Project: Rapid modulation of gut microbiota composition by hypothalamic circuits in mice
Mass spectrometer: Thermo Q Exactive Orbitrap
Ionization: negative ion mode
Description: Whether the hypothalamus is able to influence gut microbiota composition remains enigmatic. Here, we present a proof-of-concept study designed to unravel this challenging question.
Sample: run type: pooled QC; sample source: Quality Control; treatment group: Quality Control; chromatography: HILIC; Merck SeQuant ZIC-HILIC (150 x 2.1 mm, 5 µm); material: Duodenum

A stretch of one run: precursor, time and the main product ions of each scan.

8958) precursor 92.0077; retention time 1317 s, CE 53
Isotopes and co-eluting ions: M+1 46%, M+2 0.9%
strong (>30%): 52.7620 56.4048 58.7164 77.6389

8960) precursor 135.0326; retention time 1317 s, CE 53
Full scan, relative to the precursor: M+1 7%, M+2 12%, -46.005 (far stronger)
strong (>30%): 65.0148 89.0254 92.0263 135.0324
medium (5-30%): 66.0101 91.9909 121.1610

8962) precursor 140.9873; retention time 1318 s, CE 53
strong (>30%): 61.1856 61.4150 76.1850 88.0626 90.9056 91.9901

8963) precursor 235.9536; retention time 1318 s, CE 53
strong (>30%): 61.9883
medium (5-30%): 51.9360 69.9620 71.1711 74.1949 74.3422 75.2779 79.3270 79.7275 81.2436 150.3774 218.5950

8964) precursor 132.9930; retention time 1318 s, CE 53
strong (>30%): 68.9957
medium (5-30%): 71.0140

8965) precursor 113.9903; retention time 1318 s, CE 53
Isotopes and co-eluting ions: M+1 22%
strong (>30%): 66.3076 66.4193 68.9958 69.9995

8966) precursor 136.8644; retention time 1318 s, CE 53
strong (>30%): 136.8646
medium (5-30%): 59.9127 76.0443 93.0358

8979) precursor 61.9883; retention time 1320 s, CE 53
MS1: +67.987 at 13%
strong (>30%): 61.9883

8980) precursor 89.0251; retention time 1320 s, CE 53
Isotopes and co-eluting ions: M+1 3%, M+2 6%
strong (>30%): 89.0251
weak (<5%): 51.6003 68.5187 71.0139 72.9264

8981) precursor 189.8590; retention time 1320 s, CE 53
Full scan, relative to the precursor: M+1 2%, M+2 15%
strong (>30%): 61.9883 143.8665 161.8771
medium (5-30%): 189.8586
weak (<5%): 63.9927

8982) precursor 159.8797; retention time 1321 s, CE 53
strong (>30%): 61.9883 141.8694 159.8800
medium (5-30%): 55.2336 62.2383 73.1852 99.8402 107.7870 115.2919

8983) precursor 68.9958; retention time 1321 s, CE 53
strong (>30%): 51.2762 54.1462 66.8844

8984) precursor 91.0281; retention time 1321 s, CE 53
strong (>30%): 51.1868 52.3774 62.4087 75.0618

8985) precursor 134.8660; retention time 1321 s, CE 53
strong (>30%): 65.0148 89.0252 92.0263 134.8667
medium (5-30%): 66.0099 91.9906 112.9780 127.0386

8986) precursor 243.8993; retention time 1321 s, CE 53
strong (>30%): 61.9884
medium (5-30%): 61.8760 88.1771 162.3721 199.1192 232.7246

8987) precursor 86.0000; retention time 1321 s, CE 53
strong (>30%): 52.6520 55.3400 86.0002

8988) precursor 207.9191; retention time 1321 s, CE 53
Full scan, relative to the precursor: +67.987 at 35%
strong (>30%): 61.9882
medium (5-30%): 91.9888 91.9936 127.1369

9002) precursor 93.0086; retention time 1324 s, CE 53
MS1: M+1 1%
strong (>30%): 91.9913 93.0105

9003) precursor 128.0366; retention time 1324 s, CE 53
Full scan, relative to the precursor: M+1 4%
strong (>30%): 128.0368
medium (5-30%): 50.0214 52.5873 56.5337 82.9471

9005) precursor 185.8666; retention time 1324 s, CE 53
strong (>30%): 61.9883 139.8741 157.8846
medium (5-30%): 57.9757 81.0356 91.9901 183.9788

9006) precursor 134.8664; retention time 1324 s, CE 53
strong (>30%): 65.0145 89.0251 92.0262 134.8667
medium (5-30%): 66.0098 91.9896

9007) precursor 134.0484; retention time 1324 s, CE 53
strong (>30%): 107.0379 134.0491
medium (5-30%): 52.0205 91.9882

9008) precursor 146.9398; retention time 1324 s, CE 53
strong (>30%): 61.9883

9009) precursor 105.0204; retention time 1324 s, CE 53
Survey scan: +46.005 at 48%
strong (>30%): 59.0139
medium (5-30%): 82.1227 91.9901

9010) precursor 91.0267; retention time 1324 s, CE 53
strong (>30%): 55.1918 56.1829 81.3479

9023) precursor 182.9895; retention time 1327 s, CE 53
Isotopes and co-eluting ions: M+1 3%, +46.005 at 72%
strong (>30%): 68.9958
medium (5-30%): 112.9871

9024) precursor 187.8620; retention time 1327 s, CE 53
strong (>30%): 61.9883 141.8694 159.8799
medium (5-30%): 187.8622

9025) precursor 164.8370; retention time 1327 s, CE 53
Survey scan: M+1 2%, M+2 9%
strong (>30%): 164.8372
medium (5-30%): 52.9450 78.9597 91.9896 96.9607 97.8825 115.9098 133.0965

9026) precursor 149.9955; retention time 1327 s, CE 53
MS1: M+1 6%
strong (>30%): 56.7398 67.9307 68.5580 91.9900 95.5572 139.0762 144.2854

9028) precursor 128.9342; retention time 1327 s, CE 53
strong (>30%): 84.9438
medium (5-30%): 60.8730 62.3385 67.1546 97.3161 100.2952 102.8282 123.4038

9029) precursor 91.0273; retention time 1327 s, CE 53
strong (>30%): 50.5318 56.3756 56.9365 58.9767 61.6285 64.7783

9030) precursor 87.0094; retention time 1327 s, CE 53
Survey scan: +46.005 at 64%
strong (>30%): 52.4766 71.2133 73.8781 83.7068

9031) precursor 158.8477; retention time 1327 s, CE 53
strong (>30%): 51.7802 55.3211 60.2149 66.2064 68.9958 75.6663 79.2735 86.2440 113.0991 135.2955 158.8483

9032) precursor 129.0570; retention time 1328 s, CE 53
strong (>30%): 84.9436
medium (5-30%): 66.0801 67.4158 69.1110 72.1738 86.7104

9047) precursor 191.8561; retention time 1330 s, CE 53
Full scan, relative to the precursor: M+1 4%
strong (>30%): 61.9883 145.8636 163.8741
medium (5-30%): 91.9926
weak (<5%): 102.9054

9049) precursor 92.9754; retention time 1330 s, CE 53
strong (>30%): 56.0986 60.8339 67.2549 69.6181 75.8653

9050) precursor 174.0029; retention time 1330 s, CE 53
strong (>30%): 61.9883
medium (5-30%): 51.1820 56.9831 74.5977 97.9112 99.5664 100.2418

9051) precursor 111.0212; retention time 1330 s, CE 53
strong (>30%): 57.3588 63.6878 91.9925 95.5713 99.1803

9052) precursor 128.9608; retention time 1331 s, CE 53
strong (>30%): 84.9436
medium (5-30%): 90.9941 91.9896

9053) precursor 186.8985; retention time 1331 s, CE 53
strong (>30%): 61.9883 122.8957
medium (5-30%): 57.9441 91.9886 91.9938 119.0972 186.8986

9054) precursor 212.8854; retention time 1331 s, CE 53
strong (>30%): 61.9883 91.9900 120.9002
medium (5-30%): 60.0118 64.0493 65.9703 65.9976 90.0118 117.0569 124.9017

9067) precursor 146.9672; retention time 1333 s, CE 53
strong (>30%): 61.9883

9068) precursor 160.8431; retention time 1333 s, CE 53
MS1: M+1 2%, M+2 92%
strong (>30%): 160.8433
medium (5-30%): 91.9936
weak (<5%): 59.9874 76.9231 91.9886

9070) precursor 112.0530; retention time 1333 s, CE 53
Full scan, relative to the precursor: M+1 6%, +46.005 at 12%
strong (>30%): 112.0529
medium (5-30%): 78.5230 86.2692
weak (<5%): 54.5235 65.0304

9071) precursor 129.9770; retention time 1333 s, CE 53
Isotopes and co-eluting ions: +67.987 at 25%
strong (>30%): 61.9883
weak (<5%): 60.0916 66.9821 91.9930

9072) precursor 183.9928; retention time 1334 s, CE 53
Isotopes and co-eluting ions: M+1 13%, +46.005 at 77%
strong (>30%): 68.9959 69.9992
medium (5-30%): 57.9756 91.9906 113.9905

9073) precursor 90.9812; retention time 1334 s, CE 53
strong (>30%): 76.2643 89.4040

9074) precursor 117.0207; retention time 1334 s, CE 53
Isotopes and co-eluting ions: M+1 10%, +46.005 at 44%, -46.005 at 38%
strong (>30%): 73.0297
medium (5-30%): 70.0539 91.9895 105.1315 117.0205

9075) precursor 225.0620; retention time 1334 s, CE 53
strong (>30%): 61.9884 87.9255 104.9294 157.8556
medium (5-30%): 219.8448

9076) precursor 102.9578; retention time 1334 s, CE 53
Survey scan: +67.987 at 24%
strong (>30%): 53.4222 60.2140 65.0909 65.4161 71.1968 84.4002

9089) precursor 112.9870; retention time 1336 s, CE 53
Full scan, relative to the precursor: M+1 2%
strong (>30%): 68.9958
weak (<5%): 112.9871

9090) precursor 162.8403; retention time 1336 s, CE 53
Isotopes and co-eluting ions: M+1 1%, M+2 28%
strong (>30%): 162.8404
medium (5-30%): 61.9883
weak (<5%): 64.0480 96.9243 107.8935

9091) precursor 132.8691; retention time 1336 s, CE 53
strong (>30%): 68.9958 132.8692
medium (5-30%): 53.8193 66.1123 69.8479 90.1302 105.6053 109.1700 115.0051 115.2574 117.3214

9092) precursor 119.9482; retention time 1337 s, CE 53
strong (>30%): 61.9883
medium (5-30%): 76.9610 91.9900
weak (<5%): 107.0490

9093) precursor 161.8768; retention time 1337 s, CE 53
strong (>30%): 61.9887 143.8670 161.8777
medium (5-30%): 55.0070 72.9046 92.1129

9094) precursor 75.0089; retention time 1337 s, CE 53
strong (>30%): 75.0090
medium (5-30%): 50.1438 55.3310 63.9417 66.6763 72.9934

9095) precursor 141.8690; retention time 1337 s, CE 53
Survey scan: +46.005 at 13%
strong (>30%): 60.3702 91.9892 108.5692

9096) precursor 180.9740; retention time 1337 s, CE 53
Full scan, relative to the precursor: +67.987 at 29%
strong (>30%): 67.9371 69.9882 92.0258 92.9211

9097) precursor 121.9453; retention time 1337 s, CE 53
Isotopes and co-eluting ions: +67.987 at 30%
strong (>30%): 61.9884
medium (5-30%): 51.9214 91.9903 94.0309 99.0377

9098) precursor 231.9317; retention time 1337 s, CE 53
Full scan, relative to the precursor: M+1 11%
strong (>30%): 61.9884 91.9910
medium (5-30%): 99.9269 154.8117 188.1230

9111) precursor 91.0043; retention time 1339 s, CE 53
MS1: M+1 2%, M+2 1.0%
strong (>30%): 50.9945 62.1860 62.3622

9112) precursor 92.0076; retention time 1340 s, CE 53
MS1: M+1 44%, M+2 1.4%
strong (>30%): 59.8427 70.6314 72.6150 76.7705

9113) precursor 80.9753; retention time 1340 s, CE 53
strong (>30%): 53.3156 60.4929 70.6752

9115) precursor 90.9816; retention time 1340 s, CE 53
strong (>30%): 50.4922 58.2635 60.0438 60.7343 80.6184

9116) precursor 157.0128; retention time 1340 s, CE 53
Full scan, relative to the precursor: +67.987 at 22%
strong (>30%): 89.0252
medium (5-30%): 65.0666 74.1066 82.9586

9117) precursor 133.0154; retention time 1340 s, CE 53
strong (>30%): 68.9959 91.9891 115.0051
medium (5-30%): 88.9888 94.1247

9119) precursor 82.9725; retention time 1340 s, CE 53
strong (>30%): 63.4167 74.3515 77.7328 79.7628

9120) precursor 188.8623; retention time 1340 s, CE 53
strong (>30%): 61.9883 142.8698
medium (5-30%): 54.0722 91.9922 124.8927 138.9411 160.8811

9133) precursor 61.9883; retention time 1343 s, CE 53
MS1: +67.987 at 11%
strong (>30%): 61.9883

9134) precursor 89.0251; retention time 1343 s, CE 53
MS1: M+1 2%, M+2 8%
strong (>30%): 89.0251
weak (<5%): 71.0139 82.0712 87.0095

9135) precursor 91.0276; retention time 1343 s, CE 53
strong (>30%): 51.3162 58.2221 58.5540 74.8352

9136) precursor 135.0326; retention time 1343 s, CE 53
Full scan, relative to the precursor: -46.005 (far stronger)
strong (>30%): 65.0146 89.0252 92.0262 135.0328
medium (5-30%): 56.9101 66.0098 86.9836 91.9918 96.9061 105.9199

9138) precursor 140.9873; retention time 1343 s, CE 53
strong (>30%): 55.0533 61.0457 91.9918 127.0349

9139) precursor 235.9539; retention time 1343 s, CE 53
strong (>30%): 61.9883
medium (5-30%): 51.0005 78.0230 209.0232

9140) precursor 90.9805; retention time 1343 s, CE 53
strong (>30%): 51.5735 55.7479 66.8838

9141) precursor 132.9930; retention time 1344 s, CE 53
strong (>30%): 68.9958
medium (5-30%): 71.0139 91.9926 115.0050

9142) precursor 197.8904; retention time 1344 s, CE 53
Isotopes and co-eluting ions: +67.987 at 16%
strong (>30%): 61.9883
medium (5-30%): 73.0544 91.9911 151.8827 153.9018

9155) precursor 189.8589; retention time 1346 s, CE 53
strong (>30%): 61.9883 143.8665 161.8770
medium (5-30%): 189.8595

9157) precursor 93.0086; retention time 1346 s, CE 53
strong (>30%): 50.8578 64.9807

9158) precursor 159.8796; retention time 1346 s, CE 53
strong (>30%): 61.9882 141.8694 159.8803
medium (5-30%): 51.1872 56.4245 101.6204

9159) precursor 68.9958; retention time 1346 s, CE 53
strong (>30%): 60.4118

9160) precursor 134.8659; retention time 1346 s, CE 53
strong (>30%): 65.0146 92.0262 134.8668
medium (5-30%): 89.0252

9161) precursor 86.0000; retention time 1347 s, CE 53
strong (>30%): 55.3935 72.5042 86.0002
medium (5-30%): 55.8643 58.5133 61.6407

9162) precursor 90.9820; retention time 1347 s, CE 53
strong (>30%): 51.1621 75.2294 80.7493

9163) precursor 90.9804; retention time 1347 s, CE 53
strong (>30%): 53.2833 56.4377 82.3888

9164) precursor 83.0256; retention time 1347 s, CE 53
strong (>30%): 83.0256
medium (5-30%): 61.5261

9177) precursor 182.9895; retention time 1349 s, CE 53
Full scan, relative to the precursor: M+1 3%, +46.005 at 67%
strong (>30%): 68.9958
medium (5-30%): 112.9871

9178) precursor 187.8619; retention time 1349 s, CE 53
strong (>30%): 61.9884 141.8694 159.8799
medium (5-30%): 187.8620

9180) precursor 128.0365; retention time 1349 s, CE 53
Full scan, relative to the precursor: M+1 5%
strong (>30%): 128.0367
medium (5-30%): 76.8912 91.9930 109.1245 113.1425

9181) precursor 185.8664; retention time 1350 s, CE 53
strong (>30%): 61.9883 139.8741 157.8846
medium (5-30%): 57.9756 79.1129 91.0759 91.9890

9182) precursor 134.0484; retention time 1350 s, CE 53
strong (>30%): 91.9902 107.0377 134.0487
medium (5-30%): 52.0166 78.0333 130.9549
